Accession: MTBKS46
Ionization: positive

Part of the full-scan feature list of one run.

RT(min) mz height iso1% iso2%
8.84 273.980 3.9e5 - -
8.84 134.987 2.7e5 - -
8.84 219.027 2.4e5 - -
8.84 144.958 2.3e5 - -
8.84 139.988 2.0e5 - -
8.84 201.993 1.8e5 - -
8.89 185.066 3.0e5 - -
8.94 182.985 6.5e5 - -
8.94 174.034 5.7e5 - -
8.94 200.000 4.5e5 - -
8.94 275.164 3.9e5 - -
8.94 323.055 3.8e5 - -
8.94 143.959 3.6e5 - -
8.94 214.090 2.1e5 - -
8.94 182.190 2.1e5 - -
9.00 177.992 4.7e5 - -
9.00 113.060 1.8e5 - -
9.05 171.099 3.9e5 - -
9.05 227.016 3.0e5 - -
9.05 183.078 2.2e5 - -
9.05 157.083 1.9e5 - -
9.05 149.519 1.9e5 - -
9.05 116.049 1.5e5 - -
9.05 146.063 1.4e5 - -
9.10 236.034 7.9e5 - -
9.10 142.979 2.0e5 - -
9.10 174.021 1.5e5 - -
9.15 288.032 8.1e5 - -
9.15 186.981 6.3e5 - -
9.15 205.016 5.4e5 - -
9.15 110.020 5.0e5 - -
9.15 216.028 5.0e5 - -
9.15 253.954 4.4e5 - -
9.15 219.031 2.8e5 - -
9.15 347.999 2.8e5 - -
9.15 179.000 2.1e5 - -
9.15 255.232 2.0e5 - -
9.15 211.092 2.0e5 - -
9.15 175.977 2.0e5 - -
9.15 203.081 1.8e5 - -
9.15 221.047 1.7e5 - -
9.20 182.985 3.5e5 - -
9.20 225.091 3.1e5 - -
9.20 143.959 2.4e5 - -
9.20 191.036 1.7e5 - -
9.26 145.543 7.2e5 - -
9.26 182.190 3.9e5 - -
9.26 149.117 2.3e5 - -
9.26 215.125 2.1e5 - -
9.26 158.524 2.1e5 - -
9.26 145.966 1.7e5 - -
9.26 193.987 1.5e5 - -
9.31 227.016 4.9e5 - -
9.31 285.154 4.0e5 - -
9.31 175.018 2.6e5 - -
9.31 271.964 1.6e5 - -
9.36 171.099 6.5e5 - -
9.36 279.170 6.0e5 - -
9.36 185.066 3.6e5 - -
9.36 202.001 3.3e5 - -
9.36 149.117 2.9e5 - -
9.36 203.081 2.9e5 - -
9.36 113.964 2.2e5 - -
9.41 182.985 6.7e5 - -
9.41 158.974 6.0e5 - -
9.41 186.981 5.4e5 - -
9.41 349.090 4.6e5 - -
9.41 186.058 4.5e5 - -
9.41 248.034 2.7e5 - -
9.41 149.117 2.5e5 - -
9.41 156.990 2.2e5 - -
9.41 149.117 1.9e5 - -
9.41 168.051 1.4e5 - -
9.47 298.017 5.9e5 - -
9.47 147.044 4.9e5 - -
9.47 234.018 3.3e5 - -
9.47 139.988 2.0e5 - -
9.52 177.992 4.4e5 - -
9.52 171.099 4.4e5 - -
9.57 174.034 5.4e5 - -
9.57 288.032 4.9e5 - -
9.57 219.027 4.3e5 - -
9.57 225.091 3.5e5 - -
9.57 203.085 2.9e5 - -
9.57 201.976 1.4e5 - -
9.62 202.016 4.3e5 - -
9.62 176.984 3.2e5 - -
9.62 134.987 3.2e5 - -
9.62 215.125 3.1e5 - -
9.62 288.910 2.0e5 - -
9.67 186.058 4.7e5 - -
9.67 143.959 3.1e5 - -
9.67 293.175 2.0e5 - -
9.67 173.026 1.8e5 - -
9.67 241.884 1.6e5 - -
9.67 150.041 1.6e5 - -
9.67 113.060 1.6e5 - -
9.73 219.019 5.8e5 - -
9.73 388.254 2.8e5 - -
9.73 157.084 2.4e5 - -
9.73 193.143 2.2e5 - -
9.78 182.985 7.2e5 - -
9.78 234.095 3.6e5 - -
9.78 189.097 3.2e5 - -
9.78 185.985 2.5e5 - -
9.78 127.024 1.9e5 - -
9.83 177.053 5.1e5 - -
9.83 197.014 2.6e5 - -
9.83 172.018 2.6e5 - -
9.83 158.524 2.5e5 - -
9.83 216.045 2.3e5 - -
9.83 214.090 1.6e5 - -
9.88 298.017 6.8e5 - -
9.88 236.990 6.0e5 - -
9.88 234.096 5.7e5 - -
9.88 276.016 3.9e5 - -
9.88 185.985 2.9e5 - -
9.88 171.099 2.6e5 - -
9.88 145.542 2.1e5 - -
9.88 149.519 1.8e5 - -
9.94 159.969 3.8e5 - -
9.94 448.350 3.8e5 - -
9.94 262.013 2.5e5 - -
9.94 156.991 2.5e5 - -
9.94 219.047 1.5e5 - -
9.99 182.985 7.6e5 - -
9.99 420.319 5.2e5 - -
9.99 174.034 4.8e5 - -
9.99 285.154 3.6e5 - -
9.99 170.033 3.5e5 - -
9.99 216.045 2.6e5 - -
9.99 144.958 1.8e5 - -
9.99 174.021 1.6e5 - -
9.99 179.062 1.6e5 - -
10.04 511.816 7.8e5 - -
10.04 186.058 5.6e5 - -
10.04 203.000 4.4e5 - -
10.04 189.079 1.8e5 - -
10.04 168.051 1.3e5 - -
10.09 187.082 7.9e5 - -
10.09 344.093 4.4e5 - -
10.09 253.954 4.0e5 - -
10.09 177.992 3.8e5 - -
10.09 188.067 2.4e5 - -
10.09 169.045 1.9e5 - -
10.09 175.042 1.5e5 - -
10.09 113.976 1.5e5 - -
10.09 1494.320 1.4e5 - -
10.15 218.044 7.9e5 - -
10.15 288.032 6.0e5 - -
10.15 347.999 2.5e5 - -
10.15 150.041 1.9e5 - -
10.20 202.016 5.9e5 - -
10.20 186.058 4.7e5 - -
10.20 175.976 2.8e5 - -
10.20 185.984 1.7e5 - -
10.20 275.015 1.7e5 - -
10.25 298.017 7.2e5 - -
10.25 219.019 4.7e5 - -
10.25 1496.533 1.9e5 - -
10.25 1488.773 1.6e5 - -
10.25 1491.133 1.5e5 - -
10.30 145.540 6.9e5 - -
10.30 177.992 4.1e5 - -
10.30 275.164 3.9e5 - -
10.30 344.093 3.3e5 - -
10.30 118.943 2.7e5 - -
10.30 237.170 2.3e5 - -
10.30 412.121 2.1e5 - -
10.30 142.979 2.0e5 - -
10.30 1495.826 1.7e5 - -
10.35 185.066 3.5e5 - -
10.35 177.992 2.2e5 - -
10.35 169.045 2.2e5 - -
10.35 175.018 1.8e5 - -
10.35 154.990 1.8e5 - -
10.35 202.001 1.5e5 - -
10.35 146.063 1.5e5 - -
10.41 227.016 4.1e5 - -
10.41 285.154 3.8e5 - -
10.41 130.979 2.3e5 - -
10.41 183.078 2.0e5 - -
10.41 279.159 1.7e5 - -
10.41 149.023 1.5e5 - -
10.46 288.032 5.9e5 - -
10.46 158.525 2.4e5 - -
10.46 179.000 1.8e5 - -
10.46 191.037 1.7e5 - -
10.51 225.091 3.8e5 - -
10.51 176.984 3.0e5 - -
10.51 127.024 1.8e5 - -
10.51 173.026 1.7e5 - -
10.51 189.079 1.6e5 - -
10.56 158.974 6.9e5 - -
10.56 135.945 2.6e5 - -
10.56 211.092 2.1e5 - -
10.56 116.049 1.7e5 - -
10.62 187.082 7.3e5 - -
10.62 219.080 5.2e5 - -
10.62 203.086 3.3e5 - -
